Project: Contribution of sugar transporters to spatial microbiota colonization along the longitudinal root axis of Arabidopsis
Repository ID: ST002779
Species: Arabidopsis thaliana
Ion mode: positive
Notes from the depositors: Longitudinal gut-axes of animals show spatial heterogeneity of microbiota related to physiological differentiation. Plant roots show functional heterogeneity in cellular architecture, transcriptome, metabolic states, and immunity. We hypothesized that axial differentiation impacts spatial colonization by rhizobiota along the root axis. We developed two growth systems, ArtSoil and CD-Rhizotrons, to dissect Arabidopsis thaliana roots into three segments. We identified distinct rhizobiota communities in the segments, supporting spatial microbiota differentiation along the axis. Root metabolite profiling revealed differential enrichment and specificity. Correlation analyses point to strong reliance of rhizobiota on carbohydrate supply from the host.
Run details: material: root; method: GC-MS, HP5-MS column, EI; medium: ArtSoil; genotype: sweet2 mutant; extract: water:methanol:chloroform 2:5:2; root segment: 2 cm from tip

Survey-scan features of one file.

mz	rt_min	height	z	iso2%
191.1	5.15	2.1e4	-	-
176.1	5.15	1.8e5	1	9
146.1	5.15	1.1e5	-	-
86.0	5.15	2.3e4	-	-
171.1	5.17	7.7e5	1	8
147.0	5.17	4.0e5	1	9
131.0	5.17	1.1e5	1	-
110.0	5.17	1.0e5	1	2
78.0	5.17	6.0e4	-	-
186.1	5.17	5.0e4	1	10
94.6	5.17	3.9e4	1	22
137.0	5.17	3.6e4	-	-
133.0	5.17	3.5e4	-	-
155.0	5.17	3.4e4	1	29
208.0	5.17	3.1e4	1	8
88.0	5.17	2.3e4	-	-
64.0	5.17	2.2e4	-	-
81.0	5.17	1.8e4	1	11
100.0	5.17	1.6e4	-	-
151.0	5.17	7.2e5	1	8
258.0	5.17	1.7e5	1	8
204.1	5.17	1.5e5	1	10
66.0	5.17	8.0e4	-	-
192.0	5.17	5.4e4	1	9
135.0	5.17	5.3e4	-	-
162.0	5.17	4.4e4	-	-
166.0	5.17	4.3e4	1	5
138.0	5.17	3.9e4	-	-
184.0	5.35	4.9e5	1	5
134.0	5.35	3.6e5	1	4
77.0	5.35	3.6e5	-	-
214.0	5.35	2.7e5	1	4
229.1	5.35	1.1e5	1	4
103.0	5.35	8.2e4	1	-
143.0	5.35	6.3e4	1	5
78.0	5.35	5.0e4	-	-
140.0	5.35	5.0e4	1	-
120.0	5.35	3.5e4	1	5
110.0	5.35	2.7e4	-	-
76.1	5.35	2.0e4	-	-
118.0	5.35	2.0e4	-	-
91.0	5.35	1.7e4	-	-
90.0	5.35	1.6e4	-	-
89.0	5.38	4.6e4	-	-
80.0	5.38	2.8e4	-	-
81.0	5.38	1.9e4	1	11
73.1	5.38	4.0e5	1	-
200.0	5.38	3.7e5	1	4
108.0	5.38	4.7e4	1	-
199.0	5.38	3.5e4	-	-
88.1	5.38	3.3e4	-	-
157.1	5.38	1.6e4	1	-
103.0	5.40	3.5e4	-	-
66.0	5.40	2.2e4	-	-
147.1	5.40	3.6e5	1	9
191.1	5.40	5.2e4	1	-
281.0	5.42	1.2e5	1	18
221.1	5.42	2.3e5	1	13
263.1	5.42	6.4e4	1	-
205.0	5.42	2.4e4	1	-
265.0	5.42	2.0e4	1	18
133.0	5.42	2.0e4	-	-
207.0	5.42	1.9e4	1	11
175.0	5.42	1.7e4	1	28
113.0	5.59	3.6e4	1	7
281.0	5.64	8.3e4	1	18
89.0	5.68	1.9e4	1	-
104.0	5.69	2.4e4	1	-
102.1	5.82	2.2e4	-	-
131.1	5.88	5.8e4	1	-
152.0	5.95	2.4e5	1	4
166.1	5.95	3.4e4	-	-
167.1	5.95	2.9e4	1	5
73.1	5.97	2.6e5	1	-
193.0	5.97	1.6e4	1	10
207.0	5.98	7.5e5	1	13
295.1	5.98	2.4e5	1	18
191.0	5.98	4.0e4	1	-
279.1	5.98	2.9e4	1	22
151.0	6.14	1.7e4	1	7
207.0	6.17	6.0e5	1	12
73.1	6.17	2.3e5	1	-
295.1	6.17	1.8e5	1	18
191.0	6.17	3.1e4	1	-
279.1	6.17	2.2e4	1	22
199.0	6.19	5.9e4	1	5
184.0	6.19	5.0e4	1	5
110.0	6.19	1.9e4	1	-
147.1	6.22	3.1e5	1	9
73.1	6.22	1.9e5	1	-
190.1	6.22	6.0e4	-	-
66.1	6.22	2.1e4	-	-
133.0	6.22	1.9e4	-	-
117.1	6.23	2.1e5	1	5
191.1	6.23	5.8e4	-	-
219.1	6.23	2.2e4	1	11
173.1	6.32	2.8e4	1	7
149.0	6.37	1.7e4	1	7
205.1	6.37	1.6e4	1	-
177.1	6.38	2.0e4	-	-
201.1	6.63	5.3e4	1	6
83.1	6.63	1.8e4	1	-
244.0	6.68	1.9e4	1	11
116.1	6.70	1.8e5	1	5
225.0	6.86	4.0e4	1	14
155.0	6.86	3.3e4	1	9
332.1	6.86	2.6e4	1	15
221.1	6.86	1.9e4	1	14
105.0	6.86	1.5e4	-	-
240.0	6.87	3.9e4	1	9
278.1	6.87	2.0e4	1	14
102.1	6.87	5.5e4	-	-
169.1	6.88	4.6e4	1	-
154.1	6.88	4.3e4	-	-
83.1	6.88	4.0e4	1	4
97.1	6.88	3.8e4	1	5
87.0	6.88	2.0e4	-	-
139.1	6.88	1.7e4	1	-
82.1	6.88	1.6e4	-	-
281.0	6.92	3.3e4	1	21
169.1	6.95	4.4e4	1	-
154.1	6.95	4.3e4	1	-
83.1	6.95	3.9e4	-	-
97.1	6.95	3.6e4	1	-
87.1	6.95	1.9e4	-	-
139.1	6.95	1.6e4	1	-
84.1	7.00	7.4e4	1	-
265.1	7.00	5.5e4	1	6
226.1	7.00	4.1e4	1	5
183.1	7.00	3.6e4	-	-
142.1	7.00	2.0e4	-	-
211.1	7.00	1.8e4	-	-
147.1	7.01	1.8e5	1	9
73.1	7.01	1.2e5	1	-
225.0	7.04	1.5e4	-	-
152.0	7.08	6.6e4	1	5
167.1	7.08	2.5e4	1	-
86.0	7.13	2.8e5	1	16
72.1	7.13	2.4e5	-	-
100.0	7.13	2.2e5	1	22
89.0	7.13	2.1e5	1	5
117.0	7.13	8.0e4	-	-
132.1	7.13	7.7e4	-	-
70.0	7.13	5.1e4	-	-
130.0	7.13	4.4e4	-	-
66.0	7.13	3.1e4	-	-
175.0	7.13	2.6e4	-	-
147.1	7.13	3.7e6	1	8
73.1	7.13	2.1e6	1	10
133.0	7.13	1.3e6	1	8
220.1	7.13	1.0e6	1	9
235.1	7.13	9.8e5	1	9
146.1	7.13	5.3e5	-	-
160.0	7.13	3.3e5	1	24
131.0	7.13	2.2e5	-	-
103.0	7.13	1.8e5	1	14
205.1	7.13	1.7e5	1	9
190.1	7.13	1.5e5	1	9
174.0	7.13	1.1e5	-	-
119.0	7.13	6.8e4	1	9
163.0	7.13	6.6e4	-	-
115.0	7.13	3.8e4	-	-
118.0	7.13	2.9e4	-	-
116.0	7.13	2.6e4	-	-
61.0	7.13	2.2e4	1	-
144.0	7.13	2.1e4	-	-
71.1	7.13	1.7e4	-	-
158.0	7.13	1.6e4	-	-
188.0	7.13	1.6e4	-	-
355.1	7.16	4.5e4	1	26
267.0	7.16	3.7e4	1	19
155.0	7.16	6.3e4	1	8
71.0	7.21	1.6e4	-	-
86.1	7.27	5.3e4	1	-
187.1	7.39	1.9e4	1	7
180.1	7.47	2.4e4	1	5
281.0	7.52	2.5e5	1	17
147.0	7.52	2.0e5	1	9
73.1	7.52	9.1e4	1	-
369.1	7.52	9.1e4	1	25
86.1	7.52	3.3e4	1	-
265.0	7.52	2.6e4	1	24
207.0	7.52	2.5e4	1	14
241.0	7.56	4.4e4	1	10
132.1	7.68	3.3e5	1	-
73.1	7.68	2.3e5	1	-
89.1	7.68	4.4e4	1	7
102.1	7.68	1.7e4	-	-
211.0	7.69	3.0e4	1	10
228.1	7.92	2.4e5	1	5
73.1	7.92	1.7e5	1	-
184.0	7.92	1.1e5	1	4
134.0	7.92	7.3e4	1	22
110.0	7.92	6.2e4	1	-
77.0	7.92	4.8e4	-	-
69.0	7.92	2.2e4	-	-
281.0	7.96	1.2e5	1	17
369.1	7.96	3.9e4	1	23
144.1	7.99	2.0e5	1	5
218.1	7.99	4.3e4	1	10
